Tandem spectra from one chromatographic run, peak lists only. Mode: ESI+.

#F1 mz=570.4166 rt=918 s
strong (>30%): 553.4576
medium (5-30%): 227.1460 552.8361
weak (<5%): 570.4200 359.3040

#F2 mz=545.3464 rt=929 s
strong (>30%): 184.0060 527.4025 526.4169
medium (5-30%): 184.9800 485.1601 486.3529
weak (<5%): 487.3939 318.3106 266.1176 528.4398 499.4784 460.2346 501.2869

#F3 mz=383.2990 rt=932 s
strong (>30%): 365.2624 261.1501 383.3020 325.3395
medium (5-30%): 323.2675 271.2209 309.3690 327.3003 251.2930 347.2777 366.2857 247.3071 217.2659 163.1750 320.3128 337.3862 253.1270 299.1080

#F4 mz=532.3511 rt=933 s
strong (>30%): 375.1704 431.2325 487.2951
medium (5-30%): 532.3506
weak (<5%): 319.1082

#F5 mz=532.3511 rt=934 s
strong (>30%): 487.3060
medium (5-30%): 431.2052
weak (<5%): 486.4307 515.4227

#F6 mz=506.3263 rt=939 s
strong (>30%): 377.1766 376.1738 433.2391
medium (5-30%): 432.2366 375.1699 489.3002 128.9524 321.1130 320.1145
weak (<5%): 184.8869 100.9006 226.1261 339.2953 475.1132 406.0027 367.0946 255.7594 350.8751

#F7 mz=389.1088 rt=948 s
strong (>30%): 371.3224 372.2939
medium (5-30%): 255.2069 333.3065 331.3741 329.2682 343.3832 345.3004 203.2258 328.3808 279.2971 361.2914 381.0832 269.1837 295.2759 297.2859 344.3863
weak (<5%): 193.1353

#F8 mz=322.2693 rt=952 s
strong (>30%): 305.2587 304.2672 303.2545
medium (5-30%): 198.1521 287.2610 238.2994 266.1642 261.1222 263.2342 179.0927 151.1216 269.2141
weak (<5%): 245.1393 137.0410 210.1775 220.2020 182.1517 235.2334

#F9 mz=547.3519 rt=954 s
strong (>30%): 530.4291
medium (5-30%): 487.3541 529.4357 505.3084 486.3233
weak (<5%): 404.3729

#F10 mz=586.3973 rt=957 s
strong (>30%): 569.5197 487.3076 568.4556 526.3495
medium (5-30%): 431.2741 525.5820 544.3762 527.2629 530.1555 547.4208 501.5408 296.0162 463.5016 305.2640 528.3556 543.2126 509.6790
weak (<5%): 329.2737

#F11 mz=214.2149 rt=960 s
strong (>30%): 197.1240 88.0774 196.0828 101.9660 116.1208 158.0070
medium (5-30%): 130.1105 114.0610 179.1169 168.1279 156.1617 172.1707 74.0684 83.0677 99.9758 142.1282 95.0925 71.0387

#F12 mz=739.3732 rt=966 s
strong (>30%): 545.4437 253.2294 487.3373 488.4105 531.2980
medium (5-30%): 721.6550 509.3195 489.4748 697.2552 432.2670 635.7098 525.3086 641.6132 445.3090 695.2787 679.5726 410.4135 375.2031

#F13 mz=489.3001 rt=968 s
strong (>30%): 377.1766 376.1739
medium (5-30%): 433.2396 320.1114 321.1138 375.1685
weak (<5%): 432.2358 319.1086

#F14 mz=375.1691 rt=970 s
strong (>30%): 319.1084 375.1711 263.0461

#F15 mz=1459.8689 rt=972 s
strong (>30%): 1377.7211 532.1482 1374.9792 1442.5870 972.4452 1033.8750 1401.4467 821.5432 1140.7843
medium (5-30%): 1432.3519 1358.9993

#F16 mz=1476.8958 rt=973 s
strong (>30%): 1441.2191 1136.5500 1433.8254 547.2102 1459.4080 405.2319 990.8839
medium (5-30%): 1116.2979 875.3450 1458.8074

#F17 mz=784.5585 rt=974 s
strong (>30%): 298.2441 766.5159 728.5540
medium (5-30%): 487.3092 280.3051 263.1893
weak (<5%): 281.2236 245.1733 431.2528 767.5129

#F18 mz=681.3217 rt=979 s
strong (>30%): 194.9113
medium (5-30%): 663.4278 664.5923 623.4931 621.1329
weak (<5%): 605.4427 294.2751 637.0520 531.2982 645.4511

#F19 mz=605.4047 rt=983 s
strong (>30%): 547.3357
medium (5-30%): 546.3500 587.5065 265.2419 588.3925 509.3560 520.3008 267.1936
weak (<5%): 545.4403 531.6372 249.2279 521.3275 548.3912

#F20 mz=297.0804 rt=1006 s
strong (>30%): 281.0675 279.2519
medium (5-30%): 280.2900 261.2253
weak (<5%): 219.1134 262.2597 243.2054 151.1517

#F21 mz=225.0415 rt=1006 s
strong (>30%): 209.0280
medium (5-30%): 184.8880 207.0796 182.1542 105.0330 211.0071 151.1228 207.1843 207.1505 165.0550 197.0588
weak (<5%): 166.9576 123.1163 208.0297 165.0991 197.0978 218.1141 100.9980

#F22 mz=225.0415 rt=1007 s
strong (>30%): 207.0651 209.0516
medium (5-30%): 179.1904 208.0952 189.0969 165.1546 210.9577 123.0435 137.1476 183.0783 151.0491 184.0901 190.1951 167.1127 197.0616 182.0326
weak (<5%): 111.0740 147.0937

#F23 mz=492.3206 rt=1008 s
strong (>30%): 475.3698
medium (5-30%): 474.5132 194.9949 483.9489 380.3508
weak (<5%): 436.4122 447.3583 379.3823 432.3721 457.4545

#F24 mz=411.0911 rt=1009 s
strong (>30%): 393.3155 216.9319 392.3435 394.4000
medium (5-30%): 402.8367 354.3167 351.2739 355.2454 375.1926 312.3431 365.3116 326.1442 353.2211 326.9744 323.2992 368.8387 309.1855 289.2365

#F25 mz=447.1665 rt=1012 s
strong (>30%): 391.1241 335.1310
medium (5-30%): 279.1213 429.3542 271.1816 259.0548 141.0404 222.9977 289.1583 215.1081 430.8177 241.1696 307.2308 99.0580
weak (<5%): 428.4992 389.3886 159.0962 387.2012

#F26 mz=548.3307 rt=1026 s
strong (>30%): 183.9619
medium (5-30%): 531.3706 530.3318 436.3892
weak (<5%): 487.2238 505.1598 490.4488 124.8823 513.3853

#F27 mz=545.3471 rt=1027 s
strong (>30%): 485.1980
medium (5-30%): 527.4387 528.3538 184.0609 489.3724 487.2263 459.3852 500.4805 526.7265
weak (<5%): 486.1180 515.4296 460.0499 185.0140 167.8438 327.3782 384.1977 469.3723 403.0394

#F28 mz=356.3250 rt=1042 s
strong (>30%): 320.2548 128.9531 267.9945 286.0096 338.2366 191.0560 160.0508 292.7568 130.9744 347.3876 91.0702 352.0399
medium (5-30%): 311.7762

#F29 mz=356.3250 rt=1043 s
strong (>30%): 338.3225 320.3257 339.1477 300.2337
medium (5-30%): 296.2670 311.2270 267.1301 105.1228 312.2475 310.3599 234.1060 297.1641 301.1553 154.1507 328.1471 256.1343 270.9640 293.2653

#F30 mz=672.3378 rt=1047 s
strong (>30%): 655.4506 617.1949
medium (5-30%): 654.2580 552.2453 574.3776 612.4210 613.3795 546.3091 588.2665 628.5120 643.0935 614.3507 561.3174
weak (<5%): 312.2182 329.3306 390.2176 656.2393 611.5266

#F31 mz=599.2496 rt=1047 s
strong (>30%): 543.1888 184.0727 313.1190 599.2512
medium (5-30%): 369.1815 487.1263 283.1084 185.0765
weak (<5%): 181.0256 227.0461 175.0148 231.0775 257.0567

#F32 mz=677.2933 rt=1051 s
strong (>30%): 621.2946 471.1816 622.3202
medium (5-30%): 592.2946 659.6315 472.1589 660.4546 409.2298 619.4166 633.2017
weak (<5%): 658.7631 617.4467 629.5236 593.1291 620.3444

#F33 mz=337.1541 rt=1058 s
strong (>30%): 319.2689
medium (5-30%): 277.2064 281.1677 320.2292 262.8613 291.2181 215.1711 279.1866 249.1776 163.1693 109.1181 239.1192
weak (<5%): 191.2205 209.2347 295.1601 125.1040 193.1339 183.1656

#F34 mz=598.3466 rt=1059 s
strong (>30%): 183.9801
medium (5-30%): 543.3593 581.4700 580.5491

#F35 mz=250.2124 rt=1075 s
strong (>30%): 233.1208 232.1944 190.0383 215.2332
medium (5-30%): 166.1768 175.0650 180.1076 110.0564 176.0764 207.9413 193.1608 222.1878 109.1210 82.9712 208.9926 138.1258 205.1355 95.0968

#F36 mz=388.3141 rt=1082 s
strong (>30%): 371.3058 370.3907
medium (5-30%): 269.3195 328.2322 332.4049 314.2495 302.9761 330.2859 219.1798 342.3604 304.1153 188.1352 353.3462 329.1168 207.0354
weak (<5%): 327.3258 121.1382 346.1975

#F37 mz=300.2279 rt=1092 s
strong (>30%): 282.2553 228.1428 227.2213
medium (5-30%): 283.2555 281.2327 264.1648 246.1567 258.2191
weak (<5%): 239.2522 244.2637 240.8426 265.1609 245.2306 254.1833 272.3063 140.1043 226.0862

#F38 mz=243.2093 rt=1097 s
strong (>30%): 173.0552 187.0653 161.0435 159.0376 201.1066 215.1000 147.0309 145.0292
medium (5-30%): 121.0128 130.9983 135.0344 175.0831 132.9960 149.0161 109.0184 119.0203 225.0875 123.0511

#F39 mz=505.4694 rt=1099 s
strong (>30%): 364.2914
medium (5-30%): 363.2883 376.1725 128.9525 432.2372 206.9767 228.2349
weak (<5%): 262.8708 366.0310 135.1161 118.0162 273.1492 375.8772 233.8919 357.9472 129.8875 160.1070 241.9700

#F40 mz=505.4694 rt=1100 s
strong (>30%): 364.2688 278.1956 488.2856 487.3339
medium (5-30%): 261.2641 447.3093 363.2733 243.1081 228.1878 449.2665
weak (<5%): 424.2037 433.2909 445.4138 423.3704 489.2804 420.2303 444.7698 469.2587

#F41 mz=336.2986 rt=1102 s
strong (>30%): 318.2734 319.2967 280.3122
medium (5-30%): 276.1452 294.2379 235.1664 334.1975 281.2812 237.1847 279.2246 89.1217 206.1642 210.1219 248.2330 195.0666 228.1507 301.1656 273.2159

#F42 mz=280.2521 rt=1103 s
strong (>30%): 263.2350 262.2572 245.2634
medium (5-30%): 244.2513
weak (<5%): 243.2390 164.1232 263.8538 178.1465 165.1566 138.1095 223.1853 123.0850 179.1670 170.1922 261.3052 224.2207 124.1094 149.1319

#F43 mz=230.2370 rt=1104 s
strong (>30%): 88.0127 102.0498 89.0536 103.1221
medium (5-30%): 116.0364 117.0988 131.1530 130.0540 145.1212 100.1022 159.1450 71.0635 172.1986 173.1815 57.0501 187.2161 72.1015
weak (<5%): 98.1111

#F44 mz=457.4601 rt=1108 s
strong (>30%): 229.2129 228.2224 230.1952
weak (<5%): 439.2982

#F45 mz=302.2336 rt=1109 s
strong (>30%): 302.2347
weak (<5%): 214.7750 199.8401 218.0730

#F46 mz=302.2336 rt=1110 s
strong (>30%): 285.2309 302.2328
medium (5-30%): 267.1528 284.3108
weak (<5%): 266.2494 257.3083 246.2790 242.0739 222.2439 187.1874 285.9945 283.2789 123.1049 180.1811 218.1300

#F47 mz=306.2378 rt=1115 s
strong (>30%): 288.2594 289.3200
medium (5-30%): 194.1773 250.1771 271.2556 260.3060 270.2958 222.2402 208.1827 180.1376 232.2163 251.0848 123.1576 137.0850 190.2357 236.2118 152.1136 192.2334

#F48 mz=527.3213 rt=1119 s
strong (>30%): 510.2780 191.0365 398.1296 454.0769
medium (5-30%): 509.3789 134.9686 484.4094
weak (<5%): 455.2309 467.3060 397.2149 163.0543 471.2141 469.4626 442.7021 297.2744 518.4668 149.0466

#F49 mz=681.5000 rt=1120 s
strong (>30%): 663.4123 623.5406 664.4213 596.3146 519.1789 639.2919
medium (5-30%): 621.4771 550.9130 637.4069 404.1704 535.6917 583.5645 646.4582 195.1054 619.5423 310.3517 672.9756 604.0898

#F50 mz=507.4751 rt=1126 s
strong (>30%): 279.6995 166.0877 280.2022 239.1622 128.9534
medium (5-30%): 422.1552 334.2017 129.9988 223.9633 232.7990 230.7647 253.9835 451.2849

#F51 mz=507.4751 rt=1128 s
strong (>30%): 489.3456 393.4599 490.4828
medium (5-30%): 447.3725 279.1914 422.1607 382.3211 448.3107 280.1672 449.4772 394.4524 471.4454 423.2117 450.3550 498.9834 433.3856 281.0990
weak (<5%): 445.4955

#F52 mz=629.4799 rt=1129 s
strong (>30%): 629.4822 544.3345 485.2627
medium (5-30%): 352.1699 316.1934
weak (<5%): 504.2016 498.5885 304.1637 215.1337 574.9509 214.2084 92.0990 218.0852

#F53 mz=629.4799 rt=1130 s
strong (>30%): 544.4485
medium (5-30%): 352.3121 545.4642 611.6662 612.5045 518.5255 402.3429 571.4754 602.8106 620.8755 572.5894 568.3635 556.5688 569.4369 403.3058
weak (<5%): 594.4276 555.5283 458.4521

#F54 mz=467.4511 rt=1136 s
strong (>30%): 352.8280 353.3294 353.8281
medium (5-30%): 361.8338 354.3285 362.3347 239.2162 228.2305 362.8324 240.2326 240.9426

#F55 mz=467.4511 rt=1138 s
strong (>30%): 240.1602 228.1739
medium (5-30%): 353.0859 449.2996 353.8353 407.2893 362.4269 450.3506 459.0205 411.0484
weak (<5%): 409.3561 431.3194 241.0077 421.3567 379.3914 393.1687 451.4361 335.1783

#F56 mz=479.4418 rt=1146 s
strong (>30%): 420.2551 461.3550 419.2874 462.3406 421.2454 252.2065
medium (5-30%): 251.1960 250.2181 405.3878 339.2827 273.0212 227.1944 443.3388 423.2123 391.3292 422.2278 447.3171 444.3483

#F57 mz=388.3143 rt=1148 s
strong (>30%): 388.3189
medium (5-30%): 300.2272 133.0854 111.9212 332.1504
weak (<5%): 371.2229 278.2623 250.2762 163.9139 201.0670

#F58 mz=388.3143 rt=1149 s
strong (>30%): 371.3219 388.3119 370.3126
medium (5-30%): 332.2300 235.1750 328.3236 343.3275 374.3044 269.3295 353.3292 254.2356 372.2859 331.3100 267.1270 300.2746
weak (<5%): 352.3322 275.2198 316.2262

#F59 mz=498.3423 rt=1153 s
strong (>30%): 480.3936
medium (5-30%): 184.1146 442.3503 185.0549 186.1227 481.4868
weak (<5%): 478.4765 437.3464 104.1404 441.2787 105.1079 443.3806 440.4304 438.3420

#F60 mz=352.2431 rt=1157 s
strong (>30%): 334.3108 335.2915
medium (5-30%): 317.2758 194.1198 306.2996 292.1154 316.2227 193.1200 293.2785 165.0862 210.0075
weak (<5%): 310.3192 270.1760 294.3032 308.3107 311.2856 280.2838 151.1344

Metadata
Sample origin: Homo sapiens
Instrument: LTQ Orbitrap Velos
Treatment: MERS-CoV delta4b mutant infection
Material: Calu-3 2B4 cells
Time: 24 hours
Method: lipidomics, positive mode
Data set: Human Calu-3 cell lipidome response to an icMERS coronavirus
